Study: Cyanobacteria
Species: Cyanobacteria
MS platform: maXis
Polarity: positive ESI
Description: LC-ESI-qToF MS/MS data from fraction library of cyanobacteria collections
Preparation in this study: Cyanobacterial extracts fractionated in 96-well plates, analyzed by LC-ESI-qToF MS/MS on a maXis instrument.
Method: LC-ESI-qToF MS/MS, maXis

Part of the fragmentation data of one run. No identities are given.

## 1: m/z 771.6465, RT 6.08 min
124.124 (70), 161.097 (76), 163.116 (73), 169.083 (72), 190.096 (72), 248.079 (100), 270.973 (70), 296.221 (72), 339.181 (75), 427.065 (85), 479.370 (70), 484.130 (93), 682.376 (70), 686.394 (75), 719.271 (79), 726.461 (88), 767.504 (76), 768.740 (73)

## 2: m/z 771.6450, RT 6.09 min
249.154 (81), 271.267 (50), 309.190 (52), 339.147 (62), 343.220 (64), 362.936 (50), 371.158 (53), 379.190 (55), 405.213 (52), 434.279 (53), 482.249 (56), 565.185 (55), 566.184 (53), 742.508 (57), 755.430 (60), 762.869 (64), 769.363 (100), 769.498 (59)

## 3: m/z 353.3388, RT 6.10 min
123.007 (43), 131.082 (47), 151.075 (45), 191.173 (58), 192.993 (48), 195.102 (50), 205.122 (50), 223.117 (46), 233.115 (49), 258.880 (56), 265.148 (48), 276.199 (46), 331.148 (50), 333.655 (44), 335.110 (70), 351.168 (48), 351.220 (71), 351.241 (100)

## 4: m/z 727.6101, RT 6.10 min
171.008 (71), 177.113 (78), 313.278 (84), 320.136 (74), 347.226 (78), 359.212 (68), 360.284 (74), 367.255 (91), 371.657 (72), 375.195 (69), 394.740 (100), 423.286 (74), 442.088 (74), 471.474 (68), 663.461 (74), 690.220 (72), 723.488 (100), 723.594 (75)

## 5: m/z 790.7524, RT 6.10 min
121.063 (70), 125.059 (87), 133.087 (72), 145.106 (72), 210.076 (85), 224.155 (70), 287.212 (78), 337.241 (93), 387.241 (79), 388.256 (72), 393.223 (97), 444.258 (78), 504.208 (73), 505.135 (76), 787.370 (91), 787.468 (97), 788.551 (100), 788.599 (73)

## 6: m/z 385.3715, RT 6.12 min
123.082 (60), 155.095 (65), 172.902 (73), 177.119 (65), 201.073 (100), 271.143 (61), 273.182 (65), 289.175 (65), 291.297 (59), 293.217 (56), 309.188 (65), 309.243 (57), 319.208 (57), 337.203 (65), 345.250 (71), 350.148 (56), 357.310 (62), 383.217 (80)

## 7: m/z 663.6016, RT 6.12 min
125.054 (6), 217.192 (6), 223.061 (6), 235.072 (6), 248.132 (6), 287.114 (7), 303.241 (6), 309.241 (6), 349.195 (6), 359.257 (7), 360.231 (7), 361.108 (6), 389.280 (6), 455.161 (6), 480.307 (7), 538.336 (7), 647.201 (6), 661.447 (100)

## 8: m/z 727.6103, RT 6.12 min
111.118 (59), 133.085 (86), 202.129 (67), 221.142 (58), 251.164 (62), 314.286 (60), 335.224 (53), 343.220 (54), 345.132 (53), 363.243 (53), 380.226 (56), 397.259 (54), 413.256 (91), 460.312 (53), 620.472 (82), 661.453 (67), 723.490 (72), 724.500 (100)

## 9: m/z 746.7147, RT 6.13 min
157.096 (62), 226.959 (64), 272.074 (62), 305.112 (61), 307.131 (64), 325.162 (61), 355.181 (69), 391.222 (61), 407.277 (99), 454.249 (69), 470.257 (62), 472.382 (66), 518.219 (92), 541.165 (66), 547.265 (84), 586.258 (62), 743.424 (100), 744.541 (69)

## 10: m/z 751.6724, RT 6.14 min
133.086 (14), 185.085 (9), 215.144 (9), 233.160 (10), 337.227 (10), 339.182 (9), 361.233 (16), 367.183 (9), 375.210 (9), 387.155 (10), 504.238 (10), 542.180 (10), 584.164 (10), 684.446 (11), 747.574 (15), 748.577 (11), 749.500 (100), 749.578 (19)

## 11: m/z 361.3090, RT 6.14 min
91.086 (11), 103.067 (11), 132.054 (10), 134.115 (9), 147.120 (9), 168.078 (9), 175.149 (10), 177.115 (10), 191.068 (10), 191.096 (12), 195.125 (12), 215.137 (41), 233.075 (10), 293.209 (10), 300.231 (14), 301.140 (13), 322.287 (10), 359.217 (100)

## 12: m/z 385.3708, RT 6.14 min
105.084 (43), 171.109 (38), 185.136 (41), 197.190 (37), 270.102 (37), 282.156 (42), 305.112 (38), 309.220 (49), 309.245 (38), 317.894 (36), 339.192 (47), 345.151 (38), 348.136 (45), 368.277 (44), 371.006 (37), 383.216 (100), 383.277 (70), 383.332 (67)

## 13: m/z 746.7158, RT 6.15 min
121.024 (44), 129.988 (41), 133.087 (38), 164.067 (49), 177.111 (40), 210.133 (55), 214.095 (47), 291.226 (59), 308.196 (38), 347.164 (51), 395.207 (41), 407.279 (100), 480.355 (56), 536.086 (45), 585.151 (39), 670.643 (48), 731.554 (40), 743.428 (68)

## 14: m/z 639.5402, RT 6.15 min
189.091 (38), 193.115 (36), 217.160 (34), 222.146 (39), 245.110 (34), 271.163 (35), 301.181 (35), 310.190 (34), 313.274 (57), 339.197 (38), 359.220 (80), 360.220 (57), 361.239 (82), 362.237 (41), 428.279 (34), 525.406 (41), 601.391 (38), 636.436 (100)

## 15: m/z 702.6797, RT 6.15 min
121.101 (44), 131.089 (41), 133.087 (79), 180.020 (49), 227.961 (43), 263.244 (43), 284.189 (42), 288.191 (42), 321.234 (57), 361.238 (44), 373.236 (43), 375.264 (48), 409.229 (57), 425.193 (45), 482.328 (51), 612.370 (43), 686.516 (50), 700.525 (100)

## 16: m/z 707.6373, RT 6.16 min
252.100 (6), 265.164 (6), 325.083 (6), 332.319 (6), 341.281 (7), 361.240 (6), 419.146 (6), 431.142 (6), 433.699 (5), 442.331 (6), 451.361 (6), 453.308 (8), 602.816 (6), 621.771 (6), 703.541 (6), 704.535 (7), 705.475 (100), 705.549 (9)

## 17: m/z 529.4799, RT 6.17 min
92.059 (62), 135.117 (61), 202.016 (63), 223.989 (61), 245.076 (62), 253.074 (70), 254.151 (70), 269.115 (59), 289.188 (65), 315.193 (59), 329.135 (66), 339.199 (77), 342.196 (80), 355.207 (72), 407.757 (77), 505.789 (69), 527.288 (81), 527.426 (100)

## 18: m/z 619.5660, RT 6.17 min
219.005 (6), 244.130 (6), 261.046 (6), 261.129 (6), 264.225 (5), 266.069 (6), 307.874 (6), 341.270 (11), 342.203 (6), 343.224 (10), 359.174 (5), 384.166 (6), 429.074 (6), 441.022 (6), 519.352 (7), 563.843 (6), 571.061 (5), 617.420 (100)

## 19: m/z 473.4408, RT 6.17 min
146.088 (68), 188.101 (74), 191.071 (68), 193.120 (62), 221.115 (67), 251.140 (66), 269.798 (71), 289.136 (100), 298.678 (75), 302.289 (62), 345.243 (62), 373.724 (64), 391.237 (63), 395.187 (82), 417.168 (68), 424.315 (70), 435.254 (67), 465.831 (66)

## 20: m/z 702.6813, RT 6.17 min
133.086 (83), 171.068 (57), 176.114 (57), 177.112 (74), 178.112 (63), 247.133 (77), 279.083 (54), 334.281 (62), 353.210 (74), 361.231 (72), 363.252 (56), 425.199 (59), 502.559 (57), 604.664 (60), 683.502 (67), 685.506 (100), 699.398 (60), 700.373 (65)

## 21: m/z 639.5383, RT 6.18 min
177.112 (29), 181.089 (22), 203.143 (28), 229.104 (20), 244.183 (20), 299.153 (21), 309.193 (20), 315.306 (23), 341.210 (34), 360.218 (21), 361.232 (100), 362.240 (30), 365.233 (34), 369.172 (22), 384.248 (22), 445.173 (23), 459.290 (30), 462.363 (23)

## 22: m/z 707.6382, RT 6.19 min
158.115 (5), 177.113 (5), 183.116 (4), 261.206 (4), 265.176 (4), 284.128 (4), 321.198 (4), 341.209 (4), 350.251 (4), 379.288 (4), 482.415 (5), 530.259 (4), 540.271 (4), 559.315 (5), 573.178 (4), 704.542 (5), 705.473 (100), 705.737 (4)

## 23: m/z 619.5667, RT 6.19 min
149.132 (5), 173.108 (7), 205.969 (6), 239.144 (5), 297.139 (6), 301.134 (9), 321.239 (6), 341.209 (14), 341.265 (8), 357.204 (6), 358.382 (5), 370.105 (5), 424.314 (8), 454.320 (6), 616.433 (6), 616.512 (5), 617.422 (100), 619.574 (5)

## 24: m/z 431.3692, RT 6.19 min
97.082 (5), 133.088 (5), 166.084 (6), 169.103 (7), 171.114 (5), 177.113 (5), 187.114 (6), 196.101 (6), 199.133 (7), 245.160 (6), 264.050 (5), 287.016 (5), 328.200 (6), 350.158 (5), 361.228 (7), 403.173 (5), 429.240 (6), 429.318 (100)

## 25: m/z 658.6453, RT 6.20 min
133.086 (92), 161.116 (39), 211.074 (40), 256.121 (39), 256.201 (40), 265.163 (62), 291.232 (39), 336.025 (39), 358.111 (47), 361.236 (46), 381.260 (52), 383.222 (55), 459.277 (82), 500.285 (38), 641.485 (95), 656.352 (44), 656.392 (38), 656.488 (100)

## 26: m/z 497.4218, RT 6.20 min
130.063 (44), 137.099 (56), 177.111 (43), 241.218 (71), 257.248 (50), 294.941 (47), 301.137 (54), 320.670 (45), 353.215 (44), 357.200 (47), 384.228 (45), 395.228 (73), 479.212 (57), 486.328 (64), 486.837 (75), 494.834 (73), 495.313 (100), 495.395 (94)

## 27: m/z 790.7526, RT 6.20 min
136.083 (78), 298.186 (95), 301.144 (78), 368.140 (96), 369.183 (78), 384.220 (89), 405.181 (82), 443.205 (76), 463.227 (80), 464.174 (75), 477.254 (89), 481.358 (76), 572.202 (76), 573.388 (91), 677.290 (82), 723.507 (82), 774.585 (82), 788.578 (100)

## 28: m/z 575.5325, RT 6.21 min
245.078 (5), 301.141 (100), 302.146 (7), 573.395 (35)

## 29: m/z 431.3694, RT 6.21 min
166.087 (5), 173.095 (5), 178.118 (5), 208.142 (5), 241.200 (5), 243.142 (5), 245.098 (13), 288.211 (5), 329.185 (6), 329.685 (9), 351.190 (5), 395.198 (5), 406.262 (5), 421.797 (5), 428.035 (5), 428.797 (7), 429.251 (8), 429.317 (100)

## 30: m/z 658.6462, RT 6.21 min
133.084 (93), 135.103 (24), 177.115 (23), 191.109 (24), 245.188 (24), 258.304 (23), 291.233 (24), 309.194 (27), 316.310 (25), 337.240 (29), 359.174 (24), 361.236 (38), 379.249 (36), 382.264 (25), 639.470 (28), 641.481 (100), 655.321 (26), 656.494 (49)
